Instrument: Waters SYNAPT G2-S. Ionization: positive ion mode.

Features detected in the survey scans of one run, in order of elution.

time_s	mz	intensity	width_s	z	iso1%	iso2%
128	103.956	2.3e2	19	-	-	-
128	229.140	1.7e2	6	-	-	-
129	143.960	2.3e2	6	-	-	-
129	413.265	2.1e2	25	-	-	-
129	177.957	1.7e2	27	-	-	-
130	138.970	3.3e2	8	-	-	-
130	125.986	2.2e2	9	-	-	-
130	242.890	9.6e1	11	-	-	-
130	286.919	8.8e1	8	-	-	-
130	118.024	6.5e1	6	-	-	-
131	140.963	2.2e2	7	-	-	-
132	111.968	3.8e2	18	-	-	-
132	177.128	1.3e2	7	-	-	-
132	194.932	1.2e2	14	-	-	-
132	136.932	4.2e2	14	-	-	-
132	141.004	1.8e2	7	-	-	-
133	161.010	2.7e2	4	-	-	-
133	179.917	2.5e2	19	-	-	-
133	131.950	1.9e2	16	-	-	-
133	190.939	1.8e2	6	-	-	-
133	144.982	1.5e2	23	-	-	-
134	104.008	3.7e2	18	-	-	-
134	122.059	1.4e2	18	-	-	-
134	347.813	1.2e2	18	-	-	-
134	92.966	9.8e1	9	-	-	-
136	151.922	3.7e2	9	-	-	-
136	260.885	2.1e2	7	-	-	-
136	202.892	1.0e2	11	-	-	-
137	118.086	2.9e2	4	-	-	-
137	141.934	2.3e2	6	-	-	-
137	133.927	2.2e2	11	-	-	-
137	236.937	1.6e2	5	-	-	-
137	152.057	1.5e2	17	-	-	-
137	214.911	1.4e2	12	-	-	-
137	178.909	1.2e2	8	-	-	-
137	269.911	1.2e2	7	-	-	-
137	135.989	1.1e2	10	-	-	-
138	209.926	4.2e2	13	-	-	-
138	219.935	1.7e2	10	-	-	-
138	392.817	1.4e2	15	-	-	-
138	260.936	1.4e2	13	-	-	-
138	279.864	1.1e2	16	-	-	-
138	309.852	8.2e1	16	-	-	-
139	214.917	2.6e2	15	-	-	-
139	183.112	2.3e2	8	-	-	-
139	154.981	1.6e2	25	-	-	-
139	247.892	1.1e2	12	-	-	-
139	113.939	7.9e1	16	-	-	-
141	241.882	4.4e2	15	-	-	-
141	155.975	1.8e2	13	-	-	-
141	150.914	1.6e2	20	-	-	-
141	96.937	1.2e2	22	-	-	-
141	136.921	1.2e2	13	-	-	-
141	186.940	7.0e1	8	-	-	-
142	189.937	1.9e2	8	-	-	-
142	295.832	1.4e2	7	-	-	-
142	109.970	1.4e2	4	-	-	-
142	156.888	1.1e2	8	-	-	-
143	181.931	2.2e2	20	-	-	-
143	179.927	2.2e2	24	-	-	-
143	243.881	1.0e2	9	-	-	-
144	307.858	2.0e2	3	-	-	-
144	173.931	1.4e2	10	-	-	-
144	187.123	1.1e2	16	-	-	-
144	137.964	4.3e2	19	-	-	-
144	114.972	2.0e2	9	-	-	-
144	262.857	2.0e2	9	-	-	-
144	280.868	1.8e2	16	-	-	-
144	130.966	1.6e2	15	-	-	-
144	86.952	1.6e2	29	-	-	-
144	91.053	1.2e2	8	-	-	-
144	140.962	9.1e1	8	-	-	-
145	138.965	1.8e2	7	-	-	-
146	171.148	3.3e2	11	-	-	-
146	179.917	1.6e2	7	-	-	-
147	192.947	2.9e2	15	-	-	-
147	175.918	2.3e2	8	-	-	-
147	194.938	1.3e2	11	-	-	-
147	272.878	1.1e2	5	-	-	-
148	191.918	1.0e2	18	-	-	-
148	250.953	9.8e1	9	-	-	-
148	229.141	9.0e1	12	-	-	-
148	196.000	6.0e1	9	-	-	-
149	192.937	2.4e2	10	-	-	-
150	100.932	3.1e2	7	-	-	-
150	200.144	1.7e2	8	-	-	-
150	120.011	1.4e2	10	-	-	-
150	112.969	1.4e2	14	-	-	-
150	177.957	1.3e2	13	-	-	-
150	240.892	1.2e2	9	-	-	-
150	138.053	9.9e1	6	-	-	-
150	363.790	9.1e1	11	-	-	-
150	122.060	8.5e1	17	-	-	-
151	101.964	1.0e2	5	-	-	-
151	143.981	5.5e1	9	-	-	-
153	176.983	2.3e2	12	-	-	-
153	392.813	1.6e2	11	-	-	-
153	130.007	1.4e2	12	-	-	-
153	284.846	1.1e2	13	-	-	-
153	140.067	8.9e1	11	-	-	-
154	191.936	4.5e2	4	-	-	-
154	114.963	2.9e2	8	-	-	-
154	194.120	1.7e2	6	-	-	-
155	223.905	1.5e2	13	-	-	-
156	190.933	2.6e2	15	-	-	-
156	145.033	1.6e2	8	-	-	-
156	168.955	1.2e2	10	-	-	-
156	258.857	9.7e1	7	-	-	-
156	133.925	1.7e2	5	-	-	-
156	174.932	1.4e2	4	-	-	-
156	145.037	1.3e2	10	-	-	-
156	101.965	1.3e2	6	-	-	-
157	131.929	2.5e2	8	-	-	-
157	154.983	2.2e2	3	-	-	-
157	201.863	1.8e2	16	-	-	-
157	131.951	1.2e2	5	-	-	-
157	138.992	1.1e2	6	-	-	-
157	309.851	1.1e2	10	-	-	-
158	149.023	2.5e2	4	-	-	-
158	193.906	2.4e2	5	-	-	-
158	93.974	1.9e2	9	-	-	-
158	155.974	1.4e2	17	-	-	-
158	296.903	1.2e2	8	-	-	-
158	115.964	5.3e1	6	-	-	-
159	275.884	1.5e2	11	-	-	-
161	158.974	2.8e2	5	-	-	-
161	218.866	2.7e2	8	-	-	-
161	243.886	2.1e2	5	-	-	-
161	140.968	1.9e2	7	-	-	-
161	194.938	1.8e2	4	-	-	-
161	172.986	1.6e2	8	-	-	-
161	197.900	1.4e2	4	-	-	-
161	197.927	1.0e2	8	-	-	-
162	184.884	3.0e2	3	-	-	-
162	194.119	1.9e2	7	-	-	-
162	127.956	1.6e2	9	-	-	-
162	112.955	1.5e2	39	-	-	-
162	118.086	1.5e2	30	-	-	-
162	277.880	1.2e2	12	-	-	-
163	125.986	2.0e2	25	-	-	-
163	142.959	1.8e2	13	-	-	-
163	113.940	1.4e2	7	-	-	-
163	151.921	3.7e2	8	-	-	-
163	429.240	1.6e2	15	-	-	-
163	408.787	1.2e2	14	-	-	-
165	181.932	3.0e2	18	-	-	-
165	210.935	2.0e2	4	-	-	-
165	101.940	1.7e2	14	-	-	-
165	295.838	1.5e2	13	-	-	-
165	301.859	8.0e1	10	-	-	-
165	140.092	7.6e1	12	-	-	-
165	153.910	7.2e1	14	-	-	-
166	195.912	4.5e2	8	-	-	-
166	240.885	1.2e2	7	-	-	-
166	317.050	7.0e1	7	-	-	-
167	141.934	1.4e2	23	-	-	-
167	56.942	6.5e1	7	-	-	-
168	95.973	4.5e2	8	-	-	-
168	258.885	3.8e2	10	-	-	-
168	124.956	2.0e2	4	-	-	-
168	138.962	1.7e2	13	-	-	-
168	191.915	1.2e2	4	-	-	-
169	182.961	3.5e2	11	-	-	-
169	189.936	2.6e2	13	-	-	-
169	116.975	2.4e2	7	-	-	-
169	126.987	1.8e2	17	-	-	-
169	275.890	1.5e2	7	-	-	-
169	108.976	8.2e1	11	-	-	-
170	209.927	5.2e2	4	-	-	-
170	268.908	3.1e2	9	-	-	-
170	183.114	2.6e2	5	-	-	-
170	307.859	1.7e2	20	-	-	-
170	130.008	1.6e2	5	-	-	-
170	114.948	1.3e2	10	-	-	-
170	96.938	9.8e1	8	-	-	-
170	136.921	8.0e1	4	-	-	-
171	161.011	1.8e2	14	-	-	-
171	220.933	1.3e2	8	-	-	-
171	225.910	1.1e2	8	-	-	-
171	88.982	1.0e2	14	-	-	-
172	102.013	2.8e2	34	-	-	-
172	86.953	2.2e2	5	-	-	-
172	179.917	1.4e2	23	-	-	-
172	301.070	1.4e2	13	-	-	-
172	154.981	1.4e2	13	-	-	-
172	150.947	8.9e1	11	-	-	-
173	131.929	2.7e2	16	-	-	-
173	223.907	1.8e2	8	-	-	-
173	70.942	1.3e2	7	-	-	-
173	152.980	1.1e2	13	-	-	-
173	140.995	8.6e1	10	-	-	-
174	242.886	2.4e2	5	-	-	-
174	172.976	2.0e2	22	-	-	-
174	194.936	2.0e2	24	-	-	-
174	144.982	9.5e1	11	-	-	-
174	212.916	8.5e1	10	-	-	-
175	236.939	3.3e2	5	-	-	-
175	141.002	3.0e2	7	-	-	-
175	159.970	1.4e2	18	-	-	-
175	197.892	1.3e2	10	-	-	-
